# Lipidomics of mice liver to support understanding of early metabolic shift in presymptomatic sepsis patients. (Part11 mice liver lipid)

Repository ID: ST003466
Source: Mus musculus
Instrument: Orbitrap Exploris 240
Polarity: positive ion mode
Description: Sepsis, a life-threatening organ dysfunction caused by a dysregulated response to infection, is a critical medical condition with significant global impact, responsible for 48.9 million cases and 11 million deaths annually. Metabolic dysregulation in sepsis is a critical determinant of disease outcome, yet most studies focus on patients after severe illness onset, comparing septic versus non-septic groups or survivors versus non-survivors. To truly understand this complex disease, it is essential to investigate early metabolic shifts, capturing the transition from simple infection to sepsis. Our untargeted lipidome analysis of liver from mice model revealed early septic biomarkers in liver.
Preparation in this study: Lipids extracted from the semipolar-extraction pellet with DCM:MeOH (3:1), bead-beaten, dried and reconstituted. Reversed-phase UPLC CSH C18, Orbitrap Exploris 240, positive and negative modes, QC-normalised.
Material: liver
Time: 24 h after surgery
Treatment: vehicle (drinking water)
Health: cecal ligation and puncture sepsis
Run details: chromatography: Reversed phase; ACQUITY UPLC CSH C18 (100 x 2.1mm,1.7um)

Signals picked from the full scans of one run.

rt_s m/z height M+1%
474 790.580 2.3e5 -
474 528.411 2.3e5 -
475 630.508 5.3e5 63
475 658.540 2.6e5 -
475 847.457 2.3e5 -
475 614.484 2.1e5 -
475 387.215 2.0e5 -
476 846.598 6.4e5 58
476 635.465 5.9e5 47
476 651.440 5.6e5 44
476 717.523 1.9e5 -
478 792.591 1.4e6 -
478 762.199 2.2e5 -
479 354.285 1.9e5 -
479 701.454 1.8e6 -
479 708.556 9.5e5 -
479 723.576 2.1e5 -
479 792.550 2.1e5 -
480 965.296 1.1e6 -
480 951.282 9.9e5 -
480 793.594 7.2e5 -
480 958.298 7.1e5 -
480 971.313 4.4e5 -
480 288.922 3.2e5 -
480 368.425 1.9e5 -
480 426.343 1.9e5 -
481 225.043 3.3e5 -
481 445.120 3.0e5 -
481 860.615 2.4e5 -
481 239.149 2.1e5 -
481 424.363 1.8e5 -
481 680.525 2.0e6 43
481 685.480 1.7e6 49
481 850.489 4.5e5 -
481 709.559 4.5e5 -
481 722.571 3.9e5 -
481 746.173 3.4e5 -
481 1024.341 2.5e5 -
481 281.051 1.8e5 -
481 231.564 1.8e5 -
